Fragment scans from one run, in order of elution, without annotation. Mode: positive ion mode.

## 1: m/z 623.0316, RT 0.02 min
strong (>30%): 477.9900 540.0055 558.0174 623.0342
medium (5-30%): 289.9457 290.9269 331.9531 351.9601 373.9651 393.9672 413.9785 415.9717 455.9897 475.9959 478.9853 541.0082
weak (<5%): 245.9372 248.9784 269.9367 311.9503 333.9512 352.9451 353.9525 395.9687 457.9839 494.0081

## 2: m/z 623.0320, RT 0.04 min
strong (>30%): 477.9920 540.0060 558.0190 623.0351
medium (5-30%): 291.9370 331.9499 351.9606 393.9682 413.9741 415.9728 455.9847 457.9719 475.9962 541.0094
weak (<5%): 269.9405 287.9435 289.9414 329.9566 333.9483 352.9428 373.9665 395.9666 478.9921 559.0117

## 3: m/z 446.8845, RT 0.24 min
strong (>30%): 169.9833 185.9606 214.0080
medium (5-30%): 106.9496 112.8931 114.8908 119.9986 134.0200 158.9662 164.0069 171.9772 176.0394 177.0604 186.9583 191.0740 192.0759 198.9781 201.9280 207.0451 212.0506 221.0187 229.9888 242.9252 245.9487 280.0939 285.0927 295.9374 361.0055

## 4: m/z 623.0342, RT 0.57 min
strong (>30%): 393.9691 477.9903 540.0067 558.0178 623.0321
medium (5-30%): 125.9911 289.9366 290.9298 331.9488 349.9577 351.9624 395.9575 413.9756 415.9718 416.9702 455.9886 457.9837 475.9886 541.0081 559.0223
weak (<5%): 243.9315 269.9336 274.9253 287.9414 292.9238 352.9521 353.9503 478.9906

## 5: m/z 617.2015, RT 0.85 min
strong (>30%): 152.0558
medium (5-30%): 153.0587 244.1724 413.9825 415.9683 455.9628 475.9920 477.9342 477.9980 539.9545 540.0112 558.0231
weak (<5%): 145.9759 177.0141 180.0791 191.0756 195.1150 213.1127 217.1230 236.0616 244.9275 287.9502 327.0578 331.9120 332.1496 393.9799 411.9810 415.0421

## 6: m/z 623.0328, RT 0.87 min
strong (>30%): 477.9884 540.0048 558.0174 623.0325
medium (5-30%): 289.9424 291.9366 331.9537 351.9595 353.9575 393.9680 395.9642 413.9742 415.9755 455.9872 457.9872 475.9941 478.9854 541.0067 559.0205
weak (<5%): 247.9334 269.9344 287.9504 290.9266 309.9442 333.9477 349.9651 373.9601 542.0090

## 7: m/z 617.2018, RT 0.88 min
strong (>30%): 152.0541
medium (5-30%): 153.0281 153.0497 317.0995 393.9633 413.9826 415.9702 540.0080 557.9778
weak (<5%): 135.0291 151.9804 180.0314 188.0705 195.1218 198.1342 226.1313 316.0791 333.9579 351.9625 352.9184 353.9372 354.9492 403.2031 465.1652 475.9866 477.9767 498.2213 558.0303

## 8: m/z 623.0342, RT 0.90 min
strong (>30%): 477.9865 540.0072 558.0176 623.0307
medium (5-30%): 289.9435 331.9522 351.9559 373.9591 393.9682 413.9756 415.9673 455.9884 457.9828 475.9950 478.9801 541.0134
weak (<5%): 248.9780 269.9321 274.9332 287.9447 290.9266 291.9368 311.9459 333.9498 353.9550 391.9722 395.9655 559.0142

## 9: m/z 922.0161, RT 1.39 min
strong (>30%): 922.0186
medium (5-30%): 147.1098 169.0931 303.1259 414.8823 586.1633

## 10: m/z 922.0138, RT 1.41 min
strong (>30%): 922.0103
medium (5-30%): 147.1135 309.1324 475.0725

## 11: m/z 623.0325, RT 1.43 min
strong (>30%): 477.9898 540.0057 558.0190 623.0315
medium (5-30%): 289.9447 329.9561 331.9521 351.9566 353.9554 393.9707 413.9757 415.9751 455.9857 457.9770 475.9940 541.0097
weak (<5%): 125.9899 247.9347 267.9386 287.9476 290.9293 309.9472 311.9476 349.9622 373.9684 391.9735 395.9618 559.0184

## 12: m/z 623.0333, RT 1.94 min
strong (>30%): 477.9893 540.0070 558.0185 623.0320
medium (5-30%): 269.9394 289.9423 329.9594 331.9539 351.9612 353.9541 393.9691 413.9735 415.9722 455.9925 457.9847 475.9939 478.9816 541.0117
weak (<5%): 204.9708 287.9433 291.9391 333.9528 352.9347 354.9455 373.9673 391.9717 395.9686 559.0256

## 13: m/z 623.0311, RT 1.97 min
strong (>30%): 477.9901 540.0048 558.0178 623.0321
medium (5-30%): 289.9413 331.9497 351.9586 353.9530 393.9695 395.9640 413.9747 415.9724 455.9872 457.9810 475.9935 478.9850 541.0098
weak (<5%): 125.9904 269.9419 287.9457 290.9276 291.9333 292.9268 311.9459 329.9519 373.9621 411.9855 559.0161

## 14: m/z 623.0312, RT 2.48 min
strong (>30%): 477.9915 540.0056 558.0193 623.0341
medium (5-30%): 289.9410 290.9274 329.9567 331.9549 333.9502 351.9577 353.9543 393.9692 413.9740 415.9733 455.9872 457.9852 475.9952 478.9829 541.0146
weak (<5%): 125.9900 247.9338 287.9452 288.9286 311.9502 373.9633 391.9741 395.9597 559.0164

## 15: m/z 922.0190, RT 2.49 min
strong (>30%): 301.0663 922.0150
medium (5-30%): 478.1479 657.2220

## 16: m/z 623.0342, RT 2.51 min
strong (>30%): 477.9905 540.0060 558.0176 623.0326
medium (5-30%): 289.9428 329.9561 331.9563 333.9531 351.9614 353.9557 373.9636 393.9680 395.9672 413.9770 415.9709 455.9884 457.9796 475.9894 541.0115
weak (<5%): 125.9915 269.9314 287.9418 291.9407 349.9649 413.9323 416.9490 478.9878

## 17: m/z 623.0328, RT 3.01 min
strong (>30%): 477.9896 540.0040 623.0318
medium (5-30%): 269.9362 287.9464 289.9410 290.9275 331.9544 351.9611 353.9535 393.9705 395.9695 413.9761 415.9725 455.9850 457.9812 475.9930 541.0105 558.0193
weak (<5%): 204.9709 291.9382 311.9496 329.9616 333.9482 352.9480 354.9370 478.9873 559.0234

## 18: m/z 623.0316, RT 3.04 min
strong (>30%): 477.9925 540.0061 558.0189 623.0342
medium (5-30%): 125.9907 269.9353 287.9467 289.9432 291.9347 311.9463 331.9519 333.9495 351.9634 353.9609 393.9710 413.9726 415.9743 455.9900 457.9792 475.9961 478.9936 541.0131
weak (<5%): 290.9267 329.9568 371.9659 373.9662 391.9705 559.0231

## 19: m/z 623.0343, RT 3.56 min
strong (>30%): 477.9877 540.0057 558.0156 623.0330
medium (5-30%): 289.9397 331.9460 351.9581 393.9707 413.9760 415.9732 455.9857 457.9848 475.9897 478.9854 541.0096
weak (<5%): 125.9906 204.9763 245.9377 269.9338 287.9466 291.9377 329.9574 333.9497 352.9412 353.9545 411.9822 416.9582 559.0186

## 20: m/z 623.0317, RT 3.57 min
strong (>30%): 477.9900 540.0059 558.0184 623.0316
medium (5-30%): 125.9915 245.9373 287.9458 289.9446 290.9260 329.9622 331.9547 351.9601 393.9695 395.9613 413.9739 415.9720 455.9868 457.9878 475.9936 541.0100
weak (<5%): 274.9357 309.9554 349.9637 352.9453 353.9559 371.9693 373.9705 478.9857

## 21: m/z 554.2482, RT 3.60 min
strong (>30%): 552.2270 554.2459
medium (5-30%): 500.2065 500.2470 501.2101 518.2199 519.2215 534.2296 535.2175 536.2365 537.2478 538.2446
weak (<5%): 126.0165 147.1173 173.1282 187.1481 209.1361 427.2162 439.2775 481.2460 482.2070 482.2347 498.2190 503.2099 520.2415 534.2025 536.1465 539.2612

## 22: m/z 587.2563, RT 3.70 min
strong (>30%): 251.1790 520.2991 525.2228 561.2426 587.2556
medium (5-30%): 95.0832 126.0246 159.1115 187.1440 209.1303 249.1671 253.1779 269.1926 353.2488 445.1644 445.2636 500.2849 502.2913 507.2055 518.2932 543.2366 544.2344 562.2493 568.2249 569.2421 570.2374 578.3008 579.2610

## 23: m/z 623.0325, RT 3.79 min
strong (>30%): 477.9889 540.0055 558.0174 623.0317
medium (5-30%): 289.9392 331.9517 351.9583 393.9704 413.9761 415.9697 455.9868 457.9824 475.9924 541.0096
weak (<5%): 269.9373 287.9464 290.9194 291.9389 353.9563 395.9658 478.9875 559.0180

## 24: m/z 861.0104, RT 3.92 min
strong (>30%): 502.2971 520.3074 521.3114 538.3183 556.3292 574.3397
medium (5-30%): 503.3020 522.3100 539.3224 557.3323 558.3328 575.3433
weak (<5%): 126.0209 236.0567 253.1947 264.0907 377.2822 504.2965 523.3073 540.3211 576.3408

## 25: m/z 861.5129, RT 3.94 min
strong (>30%): 502.2968 520.3076 521.3109 538.3179 556.3292 574.3405
medium (5-30%): 503.3007 522.3100 539.3213 557.3334 558.3303 575.3418
weak (<5%): 236.0574 253.1928 264.0900 377.2790 504.2981 523.3123 540.3201 576.3422

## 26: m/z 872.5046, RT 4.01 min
strong (>30%): 520.3055 556.3326 596.3234 597.3274
medium (5-30%): 502.2991 503.3000 520.1991 521.3132 522.3096 538.3230 539.3237 557.3380 560.3058 574.3381 575.3394 578.3126 579.3194 598.3230
weak (<5%): 236.0643 253.1918 264.0892 321.2501 542.2894 558.3334 561.3095 576.3409 596.1502 599.3239

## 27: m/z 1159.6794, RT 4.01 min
strong (>30%): 520.3074 556.3283 574.3393 596.3218
medium (5-30%): 502.2990 521.3103 538.3171 539.3197 557.3284 558.3320 575.3438 576.3483 591.3696 597.3237 598.3251 1147.6783 1148.6754
weak (<5%): 503.3030 522.3137 540.3154 556.1734 572.3173 578.3044 590.3364 1149.6783

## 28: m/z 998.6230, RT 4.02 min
strong (>30%): 502.2968 520.3088 521.3107 538.3165
medium (5-30%): 236.0566 253.1948 264.0868 503.2992 522.3121 539.3218 556.3297 557.3315 574.3406
weak (<5%): 126.0206 321.2538 349.2837 377.2804 504.2972 520.1694 540.3345 556.2405 558.3354 575.3421

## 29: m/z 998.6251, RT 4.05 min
strong (>30%): 502.2962 520.3077 521.3109 538.3196
medium (5-30%): 253.1920 503.3018 522.3071 539.3199 556.3278 557.3298 574.3406
weak (<5%): 126.0202 236.0580 264.0905 321.2575 377.2816 504.3024 523.3120 540.3191 558.3293 575.3425

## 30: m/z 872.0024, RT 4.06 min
strong (>30%): 520.3072 556.3304 596.3207 597.3246
medium (5-30%): 253.1968 502.2950 503.3061 521.3079 522.3061 538.3159 539.3228 557.3320 560.3034 574.3388 575.3448 578.3123 579.3192 598.3209
weak (<5%): 126.0229 236.0636 264.0938 321.2503 377.2766 520.2192 540.3118 542.2903 558.3428 576.3403

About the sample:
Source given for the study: animalia
Instrument: maXis
Preparation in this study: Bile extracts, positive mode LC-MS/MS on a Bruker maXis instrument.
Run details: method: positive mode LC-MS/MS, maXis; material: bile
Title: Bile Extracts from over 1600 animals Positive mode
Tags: Bile Acids, Animals, Bile Salts
Accession: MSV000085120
